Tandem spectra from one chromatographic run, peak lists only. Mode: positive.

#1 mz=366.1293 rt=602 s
363.904:94 349.047:56 347.153:54 342.717:31 340.113:74 323.216:43 315.113:74 277.202:56 265.125:57 220.923:54 185.963:11 151.945:68 119.089:100

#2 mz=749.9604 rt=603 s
749.961:50 748.411:32 747.946:35 747.580:35 747.544:41 747.443:67 747.018:45 746.936:100 746.752:41 746.627:32 746.417:80 745.953:42 738.048:36 731.256:45 719.426:50 717.425:45 714.379:47 711.908:33 705.396:39 705.074:47 680.417:41 671.326:35 655.409:35 622.305:35 588.184:52 580.084:39 572.053:32 357.347:39

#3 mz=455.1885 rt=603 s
455.192:100 453.278:9 453.248:11 430.110:8 425.311:9 415.273:14 414.280:7 413.268:9 411.841:12 402.959:11 374.228:10 373.309:9 372.244:12 342.227:8 341.863:11 333.164:10 333.070:9 325.266:6 315.325:8 267.265:10 265.103:12 242.990:3 239.232:12 211.204:9 200.996:12

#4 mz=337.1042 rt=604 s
337.102:100 322.319:11 316.135:10 312.258:5 309.248:7 302.190:9 294.155:5 292.870:10 289.985:14 289.057:10 267.926:11 262.765:11 243.173:10 219.142:10 194.878:6 182.169:14 181.062:10 119.019:10 105.030:11

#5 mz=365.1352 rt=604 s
365.131:100 363.301:12 362.687:34 362.206:24 337.198:22 322.934:19 313.243:21 304.256:26 299.212:17 285.266:16 271.210:18 241.890:13

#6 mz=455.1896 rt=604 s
455.193:100 453.291:5 452.803:11 452.295:33 416.292:26 406.880:23 391.925:10 385.305:16 327.294:31 324.238:33 319.182:25 300.145:28 269.986:33 180.842:20 160.184:25

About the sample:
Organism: Homo sapiens
Mass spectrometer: maXis
Study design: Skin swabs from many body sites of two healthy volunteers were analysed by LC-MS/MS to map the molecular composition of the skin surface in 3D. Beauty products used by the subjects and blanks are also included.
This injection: material: skin swab; method: electrospray ionization (positive), C18 reverse phase, maXis Impact; clinical group: healthy; extract: ethanol-water (1:1)
Project: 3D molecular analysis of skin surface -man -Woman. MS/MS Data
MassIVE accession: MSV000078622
